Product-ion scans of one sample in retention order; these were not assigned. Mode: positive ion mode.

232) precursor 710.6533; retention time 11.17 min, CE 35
394.935 28
460.753 38
479.862 28
488.958 20
517.967 35
518.459 26
518.721 23
519.219 31
520.718 40
537.238 28
560.767 30
561.196 51
562.075 34
562.955 100
563.840 51
565.609 20
613.690 23
614.336 69
614.743 69
671.971 30
673.229 61
675.758 32

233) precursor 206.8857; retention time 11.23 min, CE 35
122.924 100
206.886 21

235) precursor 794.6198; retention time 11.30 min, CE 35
327.747 31
438.673 21
459.971 32
460.724 45
469.022 27
517.347 30
517.545 22
520.465 48
520.715 60
539.708 22
539.815 20
561.199 81
562.078 37
562.733 20
562.953 100
563.531 26
563.839 57
578.750 23
612.306 29
747.106 36
750.209 77
751.771 45

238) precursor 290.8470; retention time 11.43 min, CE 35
206.886 100

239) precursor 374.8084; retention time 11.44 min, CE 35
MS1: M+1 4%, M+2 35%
290.847 100

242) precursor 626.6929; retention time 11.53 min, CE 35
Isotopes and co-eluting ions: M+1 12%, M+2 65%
394.937 72
433.089 23
451.072 36
481.139 79
516.232 38
517.463 24
517.594 31
518.839 65
519.211 97
519.587 43
520.205 35
521.086 32
530.338 32
540.530 23
560.325 74
560.427 26
562.953 100
563.831 48
591.069 25
610.569 56
614.349 40
614.619 31

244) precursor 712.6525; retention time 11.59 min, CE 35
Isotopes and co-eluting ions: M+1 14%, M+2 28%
251.919 19
394.908 31
450.504 43
460.750 37
501.014 22
516.737 19
517.595 23
517.975 21
518.089 34
518.468 40
519.216 100
520.718 24
520.964 21
562.073 78
562.953 87
612.775 19
613.696 41
614.321 97
614.743 71
673.233 51
675.749 38
702.073 23

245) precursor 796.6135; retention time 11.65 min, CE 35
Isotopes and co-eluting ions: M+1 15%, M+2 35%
394.916 47
450.504 24
481.137 23
483.722 30
516.978 21
518.466 25
518.837 37
519.212 19
560.768 24
562.075 44
562.956 51
564.218 18
610.579 31
614.308 100
614.571 16
614.740 48
615.797 23
671.965 24
673.234 21
677.029 46
747.098 40
750.212 26

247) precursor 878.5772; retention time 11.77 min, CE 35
374.251 18
374.345 18
460.732 37
480.497 29
480.816 21
481.137 26
518.466 46
518.838 49
519.215 76
519.352 18
520.212 35
552.983 21
560.325 41
560.759 43
562.958 57
563.833 42
610.568 63
614.322 44
614.738 39
677.024 62
750.197 53
843.097 100

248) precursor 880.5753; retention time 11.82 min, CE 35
271.253 13
327.731 25
460.743 31
479.858 35
481.139 47
517.919 13
518.090 29
518.466 24
519.591 23
519.981 13
520.100 20
534.898 14
560.326 33
562.956 73
563.833 25
614.037 13
614.321 100
614.741 57
674.931 19
675.752 40
750.207 58
845.080 19

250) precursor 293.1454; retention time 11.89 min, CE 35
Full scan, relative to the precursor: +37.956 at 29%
81.975 12
81.984 14
89.941 11
100.037 11
102.023 12
118.002 11
122.909 13
122.914 17
122.922 17
139.963 11
161.120 16
161.146 15
161.153 13
203.052 100
213.942 15
213.971 19
258.130 14
265.768 13
267.176 20
267.205 15
282.934 17
282.960 11

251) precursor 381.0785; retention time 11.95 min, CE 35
104.015 35
104.024 39
115.108 25
115.126 42
120.027 34
120.042 56
125.995 24
169.944 33
259.891 35
259.942 25
260.992 100
309.072 27
309.092 28
327.732 64
327.847 25
327.883 26
339.652 54

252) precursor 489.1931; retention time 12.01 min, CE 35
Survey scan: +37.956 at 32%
134.912 38
145.036 31
157.163 34
185.223 24
185.229 24
231.798 34
234.810 27
234.913 38
253.314 32
323.895 53
327.679 39
327.741 54
347.917 31
425.277 34
428.650 35
460.755 90
463.990 50
470.500 28
479.854 69
481.673 47
481.782 51
483.725 100

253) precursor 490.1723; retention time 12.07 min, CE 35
181.201 23
196.198 42
206.143 18
206.164 23
206.202 18
220.132 21
220.143 28
245.120 45
262.081 19
425.899 23
425.950 26
481.029 20
481.137 100
481.778 51

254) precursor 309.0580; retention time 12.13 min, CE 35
112.086 3
204.087 6
237.005 6
273.076 2
273.108 40
291.119 100

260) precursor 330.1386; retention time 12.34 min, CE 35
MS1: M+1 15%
84.906 47
90.906 36
90.913 44
102.108 43
102.862 39
102.870 42
110.062 36
110.063 41
160.800 45
183.214 37
183.232 34
191.172 49
239.049 100

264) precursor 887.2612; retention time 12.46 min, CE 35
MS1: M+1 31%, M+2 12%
283.836 22
460.717 28
479.853 34
480.494 27
481.136 31
482.104 24
483.727 31
517.720 88
518.095 23
518.838 38
519.592 25
520.717 23
560.182 19
560.326 50
561.200 38
610.566 30
614.292 100
614.742 32
671.975 28
747.090 49
749.427 26
846.076 38

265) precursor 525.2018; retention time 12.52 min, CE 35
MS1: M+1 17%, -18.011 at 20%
133.886 12
164.853 22
198.128 15
203.253 13
221.087 28
246.850 11
293.961 13
294.675 11
295.122 18
307.170 12
372.383 14
425.278 14
450.182 12
450.220 15
450.281 17
479.238 11
480.176 22
504.684 14
517.591 16
517.719 100
519.346 20
519.595 12

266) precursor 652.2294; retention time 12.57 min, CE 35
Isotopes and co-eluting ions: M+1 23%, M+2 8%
276.315 19
325.113 38
429.279 19
478.018 19
480.172 27
482.100 52
490.178 100
517.590 30
518.093 32
518.466 40
518.841 49
519.216 96
559.991 20
560.327 45
560.761 38
561.197 62
563.454 20
563.835 53
612.649 38
614.302 46
614.332 49
614.648 20

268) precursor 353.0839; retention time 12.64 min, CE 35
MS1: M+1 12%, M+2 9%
91.032 93
91.040 73
98.905 71
143.028 70
143.049 80
146.178 92
148.095 85
163.875 86
174.100 100
174.113 68
174.123 71
174.149 71
179.805 79
257.235 67
257.252 68
259.708 81
297.152 77
297.193 82
297.212 90
297.251 90
330.674 97

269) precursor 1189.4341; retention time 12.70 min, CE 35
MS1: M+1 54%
448.260 17
450.791 22
460.740 30
479.853 25
481.135 45
516.228 25
518.467 43
519.213 34
560.327 52
561.041 18
561.197 54
563.834 28
564.724 24
614.314 100
677.029 35
677.671 24
747.095 33
962.259 67
966.132 34
1105.747 38
1124.123 44
1125.867 30

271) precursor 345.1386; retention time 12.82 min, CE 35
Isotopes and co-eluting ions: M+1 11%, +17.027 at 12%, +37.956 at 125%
92.130 45
98.952 53
98.954 37
108.853 47
108.855 49
111.845 58
138.984 34
150.913 38
164.132 34
164.163 40
167.830 54
167.864 62
172.074 47
180.976 48
183.087 100
235.177 43
259.174 36
293.925 49

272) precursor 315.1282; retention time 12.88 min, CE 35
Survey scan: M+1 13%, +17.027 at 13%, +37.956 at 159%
89.910 20
106.011 26
150.193 22
163.874 42
166.038 21
178.990 28
179.010 27
183.076 25
183.087 100
196.232 24
196.240 24
210.786 26
268.262 22
297.077 39
303.697 26

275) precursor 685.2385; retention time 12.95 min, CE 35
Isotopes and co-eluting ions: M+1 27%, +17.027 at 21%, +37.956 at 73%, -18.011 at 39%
337.997 13
368.038 14
394.982 16
450.508 24
502.041 12
517.062 13
517.723 71
518.463 33
519.214 50
520.103 13
520.332 14
560.030 14
560.326 49
561.198 49
562.075 25
563.831 25
614.308 100
614.744 49
614.928 14
615.049 15
675.751 42
677.025 53

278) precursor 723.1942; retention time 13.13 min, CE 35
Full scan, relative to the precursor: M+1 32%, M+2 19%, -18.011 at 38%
351.034 33
406.361 27
425.280 27
450.512 37
460.746 34
479.851 48
481.786 41
503.258 32
516.730 39
517.341 28
518.468 70
552.856 60
560.326 86
561.202 31
561.644 32
562.957 100
610.572 47
614.309 92
614.743 53
673.222 70
677.020 68
683.130 29

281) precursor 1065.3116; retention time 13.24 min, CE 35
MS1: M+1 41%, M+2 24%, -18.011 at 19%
416.406 34
460.733 51
481.135 32
516.234 46
516.715 24
516.975 95
517.467 33
518.836 61
519.592 37
560.326 75
561.195 60
561.611 42
671.975 50
746.793 29
747.091 86
748.649 65
750.215 72
839.173 43
846.076 59
962.251 100
964.831 100
967.421 63

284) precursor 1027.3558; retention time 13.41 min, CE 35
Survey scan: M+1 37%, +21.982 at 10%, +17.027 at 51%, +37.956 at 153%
425.293 23
450.793 13
460.731 34
516.978 59
518.466 30
518.595 13
518.844 17
520.715 18
561.198 58
562.954 45
563.835 24
578.736 14
614.304 100
671.970 24
748.653 29
789.399 12
821.243 14
847.072 28
962.249 35
964.835 42
966.619 15
967.424 36

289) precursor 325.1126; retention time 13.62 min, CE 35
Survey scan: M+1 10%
145.050 2
163.060 4
212.082 3
222.039 2
253.071 2
259.081 4
268.144 100
269.148 50
271.081 7
289.092 17

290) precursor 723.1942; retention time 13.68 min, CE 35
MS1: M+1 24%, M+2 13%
267.884 16
308.748 15
400.890 16
422.803 15
437.238 21
448.258 15
451.075 31
480.496 40
481.138 35
481.259 17
482.104 31
502.725 19
517.721 100
518.091 31
519.588 48
533.176 18
561.198 51
610.569 36
613.695 33
613.801 19
675.755 56
684.733 18

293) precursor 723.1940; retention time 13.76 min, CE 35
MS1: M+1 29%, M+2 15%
240.155 14
327.730 20
376.389 13
377.685 11
425.296 22
433.119 12
460.738 35
479.861 30
481.140 38
502.495 13
517.357 12
517.722 63
518.089 26
560.325 39
562.955 58
564.742 13
614.049 17
614.313 100
645.719 12
662.512 13
671.968 21
675.873 15

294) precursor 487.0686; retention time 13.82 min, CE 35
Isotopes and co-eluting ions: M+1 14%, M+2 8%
145.830 33
145.838 40
146.981 33
169.860 49
189.889 33
189.893 32
189.907 44
297.051 32
301.221 54
425.212 46
425.289 100

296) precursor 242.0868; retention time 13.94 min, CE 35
69.981 10
75.892 8
75.894 12
93.985 11
93.987 8
93.989 12
114.864 9
114.883 13
116.005 16
116.015 10
141.936 8
141.943 8
141.949 9
177.917 21
182.991 9
190.110 10
190.125 8
196.061 27
196.097 100
224.990 19
239.927 7
239.947 7

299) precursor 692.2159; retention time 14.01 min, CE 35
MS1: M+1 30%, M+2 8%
425.305 44
443.372 20
455.844 18
480.494 40
481.140 45
482.107 31
483.723 51
517.721 77
518.097 17
518.467 53
518.709 20
518.954 24
519.214 100
519.458 19
559.445 27
559.602 19
562.956 93
563.833 39
614.748 58
615.792 42
661.984 18
675.757 36

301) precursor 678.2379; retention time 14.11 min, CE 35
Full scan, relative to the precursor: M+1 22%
273.085 17
327.726 28
449.940 31
480.169 35
516.738 22
516.976 59
517.721 100
518.467 44
518.841 17
519.593 41
521.480 31
560.326 59
561.203 61
563.836 42
610.573 43
614.742 85
615.794 40
652.457 31
673.224 25
673.552 21
675.898 17
676.229 18

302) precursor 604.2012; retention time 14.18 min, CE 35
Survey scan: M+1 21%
167.201 16
176.796 16
320.321 16
327.749 19
349.419 15
446.205 15
460.737 34
481.134 45
500.567 17
509.094 17
513.561 15
514.050 26
516.849 16
516.977 68
517.720 98
518.082 14
519.216 94
552.941 17
560.326 64
561.194 69
562.075 65
562.953 100

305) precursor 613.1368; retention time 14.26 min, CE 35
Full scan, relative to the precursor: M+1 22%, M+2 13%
355.074 74
409.110 46
413.048 8
425.281 16
480.931 9
481.137 25
482.104 21
483.726 12
484.119 100
516.974 19
517.332 8
517.395 8
517.721 46
518.466 19
520.209 10
520.402 7
560.183 9
560.329 25
561.201 23
562.079 9
562.517 10
562.956 11

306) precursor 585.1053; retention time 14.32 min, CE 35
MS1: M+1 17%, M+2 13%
381.081 100
425.311 17
431.999 19
450.227 21
450.505 24
451.365 22
456.077 36
470.209 15
479.858 26
480.489 21
517.717 51
518.095 16
518.471 33
519.584 23
520.213 16
520.715 20
520.867 17
560.327 47
561.195 28
562.514 17
562.666 15
562.957 61

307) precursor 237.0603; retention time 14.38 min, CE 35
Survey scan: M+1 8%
63.035 34
65.007 34
68.915 30
68.923 29
83.058 30
83.064 30
89.874 57
94.093 30
116.966 26
116.974 37
116.982 26
123.873 32
123.885 37
134.132 29
134.144 31
134.147 32
166.817 26
171.884 27
171.903 37
191.032 36
191.070 76
193.050 100

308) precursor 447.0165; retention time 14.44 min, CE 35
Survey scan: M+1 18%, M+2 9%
111.906 28
125.075 19
140.133 26
152.057 60
163.869 29
168.212 19
222.191 16
222.202 14
234.748 15
240.845 15
327.737 30
354.997 100
368.651 20
379.875 17
379.917 16
379.978 18
380.009 16
407.926 16
407.935 15
408.015 18
408.127 20
422.797 22

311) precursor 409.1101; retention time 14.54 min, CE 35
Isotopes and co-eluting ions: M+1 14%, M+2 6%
163.867 18
230.035 10
260.969 100
261.019 12
263.021 71
268.976 13
272.969 33
281.031 29
284.968 15
286.950 17
290.982 11
291.016 38
302.979 30
305.069 31
318.773 10
319.026 15
319.050 13
320.990 94
337.059 24
363.001 32
363.052 12
391.028 31

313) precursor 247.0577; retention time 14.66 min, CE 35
63.043 12
69.943 7
70.040 7
73.948 7
96.088 10
96.103 8
105.046 8
111.150 14
147.011 10
149.019 7
153.976 6
153.980 7
164.928 13
191.946 8
197.125 15
200.977 8
201.007 40
211.166 7
211.187 9
229.011 19
229.032 100
229.054 7

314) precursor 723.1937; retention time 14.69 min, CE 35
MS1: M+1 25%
318.955 18
479.850 22
480.012 22
480.502 39
481.787 25
516.975 73
518.466 48
518.524 19
519.216 100
519.341 20
519.592 40
542.175 22
561.201 64
562.077 74
611.589 31
612.649 71
614.522 21
674.207 22
675.552 19
675.756 50
677.025 48
707.960 22

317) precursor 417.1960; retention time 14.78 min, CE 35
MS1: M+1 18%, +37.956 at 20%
115.982 78
115.985 49
115.992 67
134.980 51
139.021 50
139.035 59
146.857 66
159.174 61
283.265 68
293.863 86
323.842 48
323.868 55
354.164 58
354.286 57
367.664 52
367.693 62
368.761 59
380.970 53
381.011 100
381.040 55
394.848 61
400.890 62

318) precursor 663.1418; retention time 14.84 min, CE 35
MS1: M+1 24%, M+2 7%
210.147 7
327.738 10
394.776 7
397.115 6
397.199 8
455.049 100
479.860 9
479.891 7
480.171 9
481.139 23
516.232 8
516.350 8
516.977 28
518.089 9
519.212 18
519.589 14
551.980 8
552.485 8
560.324 24
562.073 16
612.649 18
614.320 48

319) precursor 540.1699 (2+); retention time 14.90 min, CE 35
368.580 30
395.889 29
425.293 63
480.175 31
516.974 39
518.101 32
518.465 65
518.841 69
519.342 34
520.098 29
560.327 99
562.075 34
562.958 44
563.838 63
612.654 54
613.697 47
677.025 70
750.212 100
750.977 34
751.773 39
962.261 88
967.431 80

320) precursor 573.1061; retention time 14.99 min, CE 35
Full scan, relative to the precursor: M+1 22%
167.200 20
226.234 39
327.730 34
421.754 25
421.800 21
481.138 67
482.740 20
492.942 18
493.270 21
516.976 100
517.591 27
517.718 53
517.778 18
517.833 18
518.706 21
518.841 65
518.966 21
519.214 93
560.076 30
560.326 71
561.202 48
562.079 45

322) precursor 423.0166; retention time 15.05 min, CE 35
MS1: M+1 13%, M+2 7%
143.120 4
147.046 3
164.101 4
201.232 3
215.016 8
215.110 54
230.984 4
230.991 3
255.017 5
299.008 10
306.000 9
307.000 7
317.018 39
317.109 89
342.997 10
361.008 20
361.098 22
386.986 7
387.078 26
404.999 100
405.089 79
414.477 3

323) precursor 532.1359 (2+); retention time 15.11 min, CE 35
368.571 21
480.170 15
483.724 38
516.977 41
518.461 23
518.838 18
519.217 34
560.319 29
562.073 34
562.515 14
562.959 37
612.648 30
613.694 26
614.281 100
675.750 40
845.086 25
846.093 23
847.074 32
959.676 21
962.234 18
966.135 19
967.428 55

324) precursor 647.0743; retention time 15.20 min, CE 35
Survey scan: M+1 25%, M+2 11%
230.238 3
405.077 3
420.973 8
425.292 7
437.038 5
438.981 100
439.077 7
455.049 54
480.491 9
481.782 4
482.004 4
482.103 6
517.227 4
517.720 13
518.464 7
518.792 3
560.323 9
562.075 12
562.517 5
578.513 4
612.649 6
614.303 20

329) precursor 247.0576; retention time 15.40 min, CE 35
77.914 16
89.916 33
96.856 14
97.930 19
113.996 31
118.914 21
127.115 14
129.007 20
133.971 14
150.055 43
151.832 15
161.886 14
161.912 18
195.118 18
201.007 100
210.958 15
210.978 15
223.914 16
227.785 17
229.003 20
229.033 76
229.061 14

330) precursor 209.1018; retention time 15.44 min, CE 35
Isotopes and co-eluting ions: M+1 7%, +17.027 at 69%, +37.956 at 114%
56.047 6
62.936 11
72.944 6
77.063 7
77.067 8
80.095 10
88.915 6
89.877 8
111.149 8
118.032 11
118.034 7
124.071 6
139.179 6
144.079 6
144.085 8
163.800 10
163.815 7
177.055 100
186.103 8
192.981 17
200.232 6
200.242 10

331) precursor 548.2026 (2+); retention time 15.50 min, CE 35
199.260 22
408.703 20
480.492 47
482.429 24
516.973 49
517.717 20
519.213 100
519.590 22
520.970 26
560.320 41
561.207 25
610.571 29
614.305 22
614.732 20
615.795 31
677.022 42
748.647 33
750.210 38
789.802 67
839.176 27
843.105 40
967.422 41

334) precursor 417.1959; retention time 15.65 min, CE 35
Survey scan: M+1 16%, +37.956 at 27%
120.030 27
133.949 25
133.973 24
142.947 27
149.036 23
208.235 23
214.984 41
239.181 22
239.227 23
239.247 22
251.008 20
273.977 21
273.999 21
334.035 20
342.254 28
342.280 30
360.441 23
394.903 100
396.050 23

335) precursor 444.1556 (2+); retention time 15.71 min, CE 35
340.111 49
394.908 30
425.281 28
481.779 38
482.105 37
516.974 36
519.215 70
519.586 30
562.075 49
562.515 24
610.568 23
612.648 25
613.691 26
614.295 100
673.220 22
675.752 54
677.023 49
750.210 56
751.767 29
839.181 28
843.078 32
847.072 35

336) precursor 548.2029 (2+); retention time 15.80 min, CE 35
220.130 19
394.903 32
450.502 17
482.102 20
483.726 16
516.978 55
517.722 44
519.216 49
561.194 20
562.075 27
562.954 22
610.573 24
612.654 28
614.286 100
675.749 29
677.025 37
750.212 21
841.138 23
843.101 25
959.682 40
962.255 17
967.422 32

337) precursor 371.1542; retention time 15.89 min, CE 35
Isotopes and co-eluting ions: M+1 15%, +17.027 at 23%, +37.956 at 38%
92.866 45
92.870 36
113.041 38
116.127 42
183.992 39
184.020 34
184.027 35
206.164 40
304.870 30
304.952 34
305.028 49
309.028 52
317.361 78
325.113 100
331.055 57

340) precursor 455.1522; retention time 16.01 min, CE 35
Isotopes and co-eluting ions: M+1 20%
144.051 2
263.021 3
306.975 9
307.011 2
318.975 10
321.064 9
323.043 10
348.985 2
349.059 52
351.038 12
365.054 3
366.998 3
390.998 4
393.048 15
394.888 2
419.028 13
437.039 100

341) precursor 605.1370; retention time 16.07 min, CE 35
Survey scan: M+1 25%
397.043 100
471.116 6
481.135 3
516.980 5
517.720 6
519.217 4
560.325 4
561.199 3
562.077 3
562.953 4

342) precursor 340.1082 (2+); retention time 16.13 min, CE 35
145.050 10
163.060 16
192.035 5
209.102 14
213.041 25
213.542 4
236.062 100
236.563 20
294.068 2
296.083 4
317.089 21
317.590 5
365.053 6
379.032 3
425.074 40
426.078 8
471.116 88
472.119 18
519.215 2
614.298 4

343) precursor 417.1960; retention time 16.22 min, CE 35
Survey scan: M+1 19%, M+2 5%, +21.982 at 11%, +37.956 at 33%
115.887 28
130.938 43
143.871 24
169.094 28
196.237 32
211.152 27
211.192 25
234.812 28
234.829 29
270.941 26
279.232 40
361.706 40
394.862 30
394.902 100
399.663 27
399.738 28
399.929 24
406.141 25
406.265 36
406.414 27
406.424 26
406.470 37

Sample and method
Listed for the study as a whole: Petroselinum crispum, blank sample
Mass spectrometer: LTQ-FT (Thermo Fisher Scientific)
This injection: treatment: cultivation shelf grown; tissue: shoot; organism: Petroselinum crispum; cultivar: Paramount
Title: LC-MS analysis of parsley
Accession: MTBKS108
